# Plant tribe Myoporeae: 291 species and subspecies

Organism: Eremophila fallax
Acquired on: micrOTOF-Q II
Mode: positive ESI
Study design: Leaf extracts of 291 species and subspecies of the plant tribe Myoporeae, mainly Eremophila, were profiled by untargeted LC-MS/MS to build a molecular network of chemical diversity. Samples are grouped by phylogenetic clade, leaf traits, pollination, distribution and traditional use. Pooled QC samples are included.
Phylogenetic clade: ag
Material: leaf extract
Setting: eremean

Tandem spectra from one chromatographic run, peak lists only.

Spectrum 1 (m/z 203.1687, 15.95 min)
{"msms": [[67.0542, 16], [69.0705, 11], [79.0540, 15], [81.0703, 27], [91.0546, 37], [93.0702, 20], [95.0860, 27], [105.0700, 100], [106.0742, 8], [107.0853, 15], [109.1012, 18], [117.0700, 5], [119.0855, 53], [121.1004, 12], [131.0853, 8], [133.1013, 41], [145.1016, 8], [147.1169, 53], [148.1217, 6], [159.1149, 5], [161.1322, 13], [175.1476, 5]]}

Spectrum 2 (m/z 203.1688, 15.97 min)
{"msms": [[67.0542, 19], [69.0702, 10], [79.0539, 16], [81.0701, 23], [91.0546, 41], [93.0699, 20], [95.0863, 24], [105.0700, 100], [106.0749, 9], [107.0857, 18], [109.1015, 17], [119.0859, 53], [121.1010, 12], [123.1164, 5], [131.0855, 9], [133.1016, 42], [134.1050, 5], [145.1007, 12], [147.1169, 55], [148.1216, 5], [159.1170, 6], [161.1327, 12]]}

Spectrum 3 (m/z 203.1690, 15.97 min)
{"msms": [[67.0545, 16], [69.0697, 11], [79.0544, 16], [81.0699, 25], [91.0543, 38], [93.0702, 20], [95.0858, 25], [105.0701, 100], [106.0737, 8], [107.0852, 16], [109.1013, 18], [117.0700, 7], [119.0854, 54], [121.1019, 12], [131.0855, 10], [133.1012, 41], [145.1012, 10], [147.1169, 56], [148.1205, 7], [159.1163, 6], [160.1247, 6], [161.1320, 16]]}

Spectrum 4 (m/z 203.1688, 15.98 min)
{"msms": [[67.0541, 16], [69.0694, 10], [79.0534, 18], [81.0695, 25], [91.0545, 36], [93.0701, 23], [95.0857, 26], [105.0698, 100], [106.0730, 9], [107.0855, 16], [109.1017, 15], [117.0708, 5], [119.0854, 48], [120.0889, 5], [121.1003, 13], [131.0844, 8], [133.1013, 43], [145.1001, 11], [147.1167, 52], [148.1216, 7], [159.1160, 5], [161.1323, 14]]}

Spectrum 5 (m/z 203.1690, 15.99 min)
{"msms": [[67.0544, 17], [69.0696, 11], [77.0386, 4], [79.0539, 15], [81.0699, 24], [91.0543, 37], [93.0698, 18], [95.0860, 25], [105.0700, 100], [106.0731, 8], [107.0856, 15], [109.1013, 16], [117.0700, 5], [119.0853, 49], [120.0903, 5], [121.1005, 10], [131.0848, 7], [133.1010, 39], [145.1006, 10], [147.1167, 49], [148.1202, 5], [161.1330, 14]]}

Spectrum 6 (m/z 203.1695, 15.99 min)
{"msms": [[67.0542, 17], [69.0700, 11], [79.0542, 16], [81.0700, 24], [91.0548, 41], [93.0702, 21], [95.0856, 25], [105.0701, 100], [106.0736, 9], [107.0863, 17], [109.1013, 19], [117.0695, 6], [119.0854, 57], [121.1000, 12], [131.0851, 8], [133.1017, 43], [145.1020, 9], [147.1167, 58], [148.1218, 5], [159.1169, 5], [160.1245, 5], [161.1313, 14]]}

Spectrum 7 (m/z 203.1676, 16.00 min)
{"msms": [[67.0542, 16], [69.0697, 10], [77.0383, 5], [79.0543, 17], [81.0695, 25], [91.0543, 38], [93.0705, 21], [95.0859, 28], [105.0700, 100], [106.0734, 8], [107.0849, 19], [109.1013, 17], [117.0703, 5], [119.0857, 52], [121.1005, 10], [131.0866, 8], [133.1017, 42], [134.1050, 5], [145.1015, 10], [147.1171, 52], [148.1208, 7], [161.1323, 16]]}

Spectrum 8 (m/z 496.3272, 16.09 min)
{"msms": [[71.0753, 4], [83.0509, 4], [86.0970, 4], [104.1062, 24], [184.0725, 100], [184.1505, 4], [185.0748, 8]]}

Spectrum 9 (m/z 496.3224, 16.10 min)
{"msms": [[83.0477, 6], [86.0941, 6], [104.1074, 38], [151.0751, 6], [184.0740, 100], [258.1172, 4], [343.1684, 3], [478.3324, 5]]}

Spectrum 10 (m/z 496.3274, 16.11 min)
{"msms": [[83.0473, 4], [86.0986, 4], [104.1076, 42], [105.1144, 4], [151.0741, 4], [184.0729, 100], [185.0719, 5], [249.1736, 3], [258.1024, 2], [478.3332, 4], [479.3358, 3]]}

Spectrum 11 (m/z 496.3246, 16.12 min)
{"msms": [[83.0497, 8], [86.0991, 6], [104.1076, 60], [151.0828, 10], [184.0747, 100], [185.0784, 5], [478.3264, 9], [479.3314, 5], [480.2842, 3]]}

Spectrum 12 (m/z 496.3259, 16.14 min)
{"msms": [[83.0492, 9], [86.0969, 9], [104.1069, 100], [105.1103, 3], [151.0741, 9], [184.0723, 99], [185.0764, 5], [185.1143, 5], [258.1139, 4], [478.3124, 9]]}

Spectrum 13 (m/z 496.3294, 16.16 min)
{"msms": [[83.0503, 4], [86.0934, 3], [104.1078, 71], [105.1101, 4], [151.0755, 7], [184.0751, 100], [185.0746, 10], [231.1327, 3], [258.1033, 3], [313.2773, 5], [478.3324, 6]]}

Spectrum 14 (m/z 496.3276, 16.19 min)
{"msms": [[86.0977, 6], [104.1066, 73], [105.1117, 6], [124.9990, 3], [151.0765, 6], [184.0726, 100], [185.0730, 5], [258.1102, 4], [313.2731, 4], [478.3269, 6]]}

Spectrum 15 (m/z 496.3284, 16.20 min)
{"msms": [[60.0823, 2], [83.0494, 4], [86.0950, 2], [104.1070, 75], [105.1105, 6], [125.0025, 3], [184.0736, 100], [185.0780, 6], [313.2753, 2], [478.3250, 6], [479.3239, 4]]}

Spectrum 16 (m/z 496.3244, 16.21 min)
{"msms": [[86.0944, 7], [104.1068, 64], [105.1119, 3], [184.0731, 100], [185.0764, 7], [258.1169, 2], [478.3414, 9], [478.4125, 2]]}

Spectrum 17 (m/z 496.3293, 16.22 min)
{"msms": [[83.0521, 4], [86.0986, 7], [104.1073, 88], [105.1107, 3], [124.9980, 7], [151.0939, 2], [184.0736, 100], [185.0794, 5], [258.1121, 4], [313.2671, 4], [478.3203, 8], [479.3280, 2]]}

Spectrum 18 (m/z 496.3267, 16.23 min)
{"msms": [[80.0586, 2], [83.0459, 3], [86.0964, 5], [104.1068, 86], [105.1093, 5], [106.1107, 3], [184.0734, 100], [185.0762, 9], [258.1060, 4], [313.2745, 3], [478.3315, 10], [479.3243, 5]]}

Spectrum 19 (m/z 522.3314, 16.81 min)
{"msms": [[104.1079, 91], [107.0858, 5], [184.0739, 100], [185.0776, 11], [303.1225, 8], [504.3455, 6]]}

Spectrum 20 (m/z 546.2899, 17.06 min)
{"msms": [[83.0499, 100], [84.0512, 10], [167.0702, 9], [229.1399, 3], [247.1369, 13], [248.1316, 4], [265.1472, 4]]}

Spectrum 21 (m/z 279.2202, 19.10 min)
{"msms": [[67.0544, 83], [69.0847, 12], [79.0538, 11], [81.0704, 100], [82.0736, 10], [83.0459, 15], [83.0853, 6], [91.0534, 8], [93.0693, 17], [95.0862, 88], [96.0913, 11], [97.0673, 9], [107.0862, 7], [109.1017, 70], [121.0956, 13], [123.1185, 18], [137.1332, 8], [198.0524, 6]]}

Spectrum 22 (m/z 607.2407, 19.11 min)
{"msms": [[83.0618, 83], [356.8389, 80], [548.2117, 100], [579.2650, 77]]}

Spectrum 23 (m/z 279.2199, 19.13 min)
{"msms": [[67.0547, 80], [68.0603, 6], [69.0716, 9], [79.0522, 8], [81.0695, 100], [82.0740, 12], [83.0457, 12], [93.0674, 11], [95.0857, 70], [96.0869, 13], [97.0984, 8], [107.0874, 10], [109.1019, 48], [119.0850, 8], [121.0986, 7], [123.1182, 18], [124.1198, 5], [131.0864, 6], [133.1091, 7], [137.1293, 6], [145.0981, 6], [149.1294, 7]]}

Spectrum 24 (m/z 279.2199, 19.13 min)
{"msms": [[67.0543, 91], [68.0563, 6], [69.0688, 14], [71.0452, 6], [79.0539, 10], [81.0703, 76], [81.1048, 8], [82.0728, 9], [83.0468, 6], [93.0682, 17], [95.0860, 100], [96.0881, 12], [97.0705, 7], [109.0624, 6], [109.1014, 43], [119.0839, 6], [121.1014, 12], [123.1170, 27], [125.0949, 6], [131.0908, 6], [137.1342, 7], [261.2210, 7]]}

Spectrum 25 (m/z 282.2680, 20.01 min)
{"msms": [[67.0537, 12], [69.0699, 91], [71.0855, 34], [72.0801, 12], [81.0704, 25], [83.0865, 100], [85.1005, 23], [86.0594, 26], [93.0681, 23], [95.0853, 33], [97.0648, 28], [97.1019, 59], [100.0739, 42], [107.0846, 28], [109.0989, 16], [111.0784, 24], [111.1160, 20], [114.0899, 15], [123.1161, 12], [135.1158, 33], [139.1116, 13], [149.1318, 15]]}

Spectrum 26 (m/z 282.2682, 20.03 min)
{"msms": [[67.0554, 14], [69.0701, 100], [71.0857, 27], [72.0820, 10], [81.0706, 32], [83.0849, 86], [86.0597, 25], [93.0698, 19], [95.0857, 35], [97.0633, 32], [97.1015, 76], [100.0762, 32], [107.0847, 19], [109.0998, 13], [111.0797, 23], [111.1155, 25], [114.0923, 24], [121.0998, 20], [125.0937, 19], [128.1083, 12], [135.1171, 16], [149.1327, 12]]}

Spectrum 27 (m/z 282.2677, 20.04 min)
{"msms": [[67.0532, 21], [69.0698, 100], [71.0851, 25], [79.0527, 16], [81.0704, 21], [83.0491, 11], [83.0856, 86], [85.1000, 16], [86.0604, 19], [93.0709, 17], [95.0850, 38], [97.0645, 27], [97.1018, 60], [100.0757, 37], [107.0869, 10], [109.1018, 16], [111.0802, 19], [111.1170, 18], [114.0919, 21], [121.1002, 26], [128.1079, 14], [135.1157, 22]]}

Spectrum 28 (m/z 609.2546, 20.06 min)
{"msms": [[383.2087, 98], [591.1865, 100], [591.2601, 95]]}

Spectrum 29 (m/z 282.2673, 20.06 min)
{"msms": [[67.0559, 17], [69.0705, 87], [71.0840, 36], [79.0527, 17], [81.0696, 24], [83.0861, 100], [85.1002, 13], [86.0591, 34], [93.0714, 21], [95.0864, 47], [97.0658, 30], [97.1025, 65], [100.0753, 37], [107.0841, 31], [109.1020, 28], [111.0797, 33], [111.1168, 26], [114.0912, 14], [121.1007, 36], [125.0978, 14], [135.1184, 25], [149.1325, 13]]}

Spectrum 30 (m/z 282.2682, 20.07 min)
{"msms": [[67.0544, 14], [69.0700, 93], [70.0721, 18], [71.0872, 19], [72.0806, 16], [79.0530, 15], [81.0695, 37], [83.0855, 100], [85.1012, 13], [86.0606, 17], [93.0708, 18], [95.0851, 41], [97.0650, 26], [97.1010, 71], [100.0761, 39], [107.0863, 23], [109.1036, 15], [111.0797, 22], [111.1161, 18], [114.0907, 29], [121.1007, 34], [135.1151, 27]]}

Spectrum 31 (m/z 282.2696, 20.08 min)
{"msms": [[67.0542, 8], [69.0697, 100], [71.0848, 18], [81.0707, 17], [83.0856, 70], [84.0862, 8], [85.0997, 14], [86.0593, 18], [93.0689, 14], [95.0854, 28], [97.0658, 16], [97.1016, 52], [100.0755, 27], [107.0868, 13], [109.1011, 13], [111.0802, 20], [111.1154, 23], [114.0920, 19], [121.1015, 22], [125.0948, 14], [128.1075, 7], [135.1174, 15]]}

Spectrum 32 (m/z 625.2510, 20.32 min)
{"msms": [[487.7919, 38], [538.2867, 100], [539.2665, 56], [540.2473, 38], [565.2311, 81], [581.2803, 80], [582.2853, 54], [607.2741, 41], [623.2607, 41]]}

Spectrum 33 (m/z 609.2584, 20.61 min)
{"msms": [[531.2234, 17], [549.2126, 13], [556.1029, 14], [591.2534, 100], [592.2632, 50], [607.2691, 14]]}

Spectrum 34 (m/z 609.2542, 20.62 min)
{"msms": [[531.2359, 11], [540.7640, 7], [559.2162, 9], [591.2592, 100], [592.2501, 39], [593.2534, 9]]}

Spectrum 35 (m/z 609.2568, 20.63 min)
{"msms": [[515.2386, 7], [518.2647, 7], [531.2296, 18], [531.3060, 9], [532.2316, 7], [550.2297, 7], [559.2437, 11], [560.2485, 17], [591.2541, 100], [592.2613, 39], [593.2880, 7], [593.3702, 8], [598.4303, 7]]}

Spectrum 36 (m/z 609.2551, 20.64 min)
{"msms": [[472.9720, 4], [531.2350, 12], [532.2382, 8], [549.2298, 6], [550.2462, 5], [559.2341, 8], [560.2334, 4], [591.2545, 100], [592.2665, 29], [593.2472, 6]]}

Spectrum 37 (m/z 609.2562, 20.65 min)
{"msms": [[531.2339, 13], [550.2518, 6], [559.2397, 8], [591.2536, 100], [592.2635, 32], [593.2618, 9]]}

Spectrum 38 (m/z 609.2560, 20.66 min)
{"msms": [[531.2419, 13], [532.2432, 5], [559.2318, 8], [591.2618, 100], [592.2593, 47], [593.2692, 10]]}

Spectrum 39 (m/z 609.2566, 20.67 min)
{"msms": [[531.2407, 12], [532.2411, 5], [549.2402, 5], [550.2634, 7], [559.2357, 9], [591.2560, 100], [592.2634, 36], [593.2531, 7], [593.3047, 7]]}

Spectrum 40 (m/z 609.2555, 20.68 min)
{"msms": [[531.2335, 15], [549.2484, 5], [559.2285, 11], [577.2461, 6], [591.2596, 100], [592.2565, 49], [593.2609, 12]]}

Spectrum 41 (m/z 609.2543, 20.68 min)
{"msms": [[531.2385, 15], [549.2565, 9], [550.2602, 7], [550.3475, 5], [559.2195, 9], [591.2592, 100], [592.2663, 40], [593.2661, 6]]}

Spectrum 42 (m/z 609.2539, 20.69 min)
{"msms": [[531.2394, 16], [532.2463, 5], [550.2542, 6], [559.2460, 11], [591.2608, 100], [592.2669, 33], [592.3853, 5], [593.2629, 7]]}

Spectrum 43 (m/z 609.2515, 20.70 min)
{"msms": [[531.2382, 16], [550.2531, 8], [559.2261, 8], [560.2230, 7], [577.2435, 6], [591.2589, 100], [592.2585, 42], [593.2694, 5]]}

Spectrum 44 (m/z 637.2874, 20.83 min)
{"msms": [[174.1533, 7], [525.1706, 14], [581.2419, 100], [582.2478, 34], [583.2463, 9]]}

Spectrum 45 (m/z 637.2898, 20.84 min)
{"msms": [[128.1339, 5], [271.1253, 5], [357.2350, 5], [525.1882, 7], [581.2355, 100], [582.2436, 38], [583.2549, 9]]}

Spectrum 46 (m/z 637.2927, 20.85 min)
{"msms": [[337.0876, 6], [393.0768, 9], [394.0775, 7], [525.1824, 13], [526.2164, 10], [581.2445, 100], [582.2417, 28], [582.3740, 8], [583.2239, 14]]}

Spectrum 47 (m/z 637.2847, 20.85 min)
{"msms": [[393.0881, 6], [525.1739, 13], [526.1863, 7], [581.2429, 100], [581.3936, 17], [582.2436, 29], [583.2429, 7]]}

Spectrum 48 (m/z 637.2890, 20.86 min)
{"msms": [[135.1357, 7], [337.0145, 7], [393.0804, 11], [525.1562, 7], [581.2401, 75], [582.2372, 37], [637.2960, 100]]}

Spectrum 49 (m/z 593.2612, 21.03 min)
{"msms": [[533.2727, 38], [591.2576, 100]]}

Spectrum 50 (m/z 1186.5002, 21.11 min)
{"msms": [[593.2728, 100], [594.2831, 32], [595.2934, 10]]}

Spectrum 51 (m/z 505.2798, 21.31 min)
{"msms": [[303.1179, 100], [303.2406, 5], [304.1222, 27], [305.1496, 6]]}

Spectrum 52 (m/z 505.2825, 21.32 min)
{"msms": [[93.0723, 2], [276.0559, 4], [303.1190, 100], [304.1231, 20], [305.1292, 3], [319.2509, 3]]}

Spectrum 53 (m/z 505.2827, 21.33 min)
{"msms": [[67.0594, 2], [83.0459, 2], [303.1179, 100], [304.1233, 21], [305.1263, 3], [505.2881, 14]]}

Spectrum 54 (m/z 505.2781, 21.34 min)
{"msms": [[303.1197, 100], [304.1234, 17], [305.1328, 2]]}

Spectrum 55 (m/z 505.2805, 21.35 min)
{"msms": [[259.1229, 3], [303.1191, 100], [304.1269, 12], [505.2878, 13]]}

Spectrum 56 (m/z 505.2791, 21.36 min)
{"msms": [[147.1114, 3], [303.1184, 100], [304.1211, 16], [305.1192, 3]]}

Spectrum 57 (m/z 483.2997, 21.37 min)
{"msms": [[83.0492, 14], [95.0835, 5], [109.1017, 7], [123.0481, 6], [147.1194, 18], [148.1247, 4], [161.1321, 5], [175.1409, 7], [181.1261, 5], [183.0687, 24], [184.0677, 5], [203.1781, 100], [204.1836, 12], [281.1371, 7]]}

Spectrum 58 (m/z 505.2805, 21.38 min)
{"msms": [[203.1771, 2], [303.1199, 100], [304.1217, 21], [305.1271, 2]]}

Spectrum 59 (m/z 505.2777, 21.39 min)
{"msms": [[203.1756, 3], [303.1192, 100], [304.1254, 12], [305.1292, 3]]}

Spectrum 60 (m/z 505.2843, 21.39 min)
{"msms": [[303.1191, 100], [304.1230, 16], [505.2832, 12]]}

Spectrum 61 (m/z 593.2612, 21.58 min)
{"msms": [[533.2493, 100], [579.1087, 50]]}

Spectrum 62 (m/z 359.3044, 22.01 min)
{"msms": [[57.0707, 10], [67.0550, 15], [69.0688, 12], [71.0853, 100], [81.0704, 46], [83.0861, 34], [85.1013, 46], [95.0866, 48], [97.1000, 22], [99.1171, 7], [109.1020, 27], [111.1148, 9], [113.1361, 6], [123.1175, 11], [124.1224, 7], [137.1324, 8], [141.1738, 7], [145.1213, 6], [267.2627, 10], [268.2662, 10], [285.2711, 13], [341.3206, 12]]}

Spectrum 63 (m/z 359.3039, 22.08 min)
{"msms": [[57.0711, 7], [67.0552, 25], [69.0708, 26], [71.0860, 100], [81.0688, 26], [82.0711, 8], [83.0870, 33], [85.1017, 74], [86.1040, 8], [95.0854, 84], [97.1010, 43], [99.1172, 10], [109.1017, 36], [111.1181, 15], [113.1313, 14], [123.1161, 35], [137.1414, 7], [151.1462, 9], [249.2721, 10], [267.2706, 25], [285.2704, 9], [341.3052, 20]]}
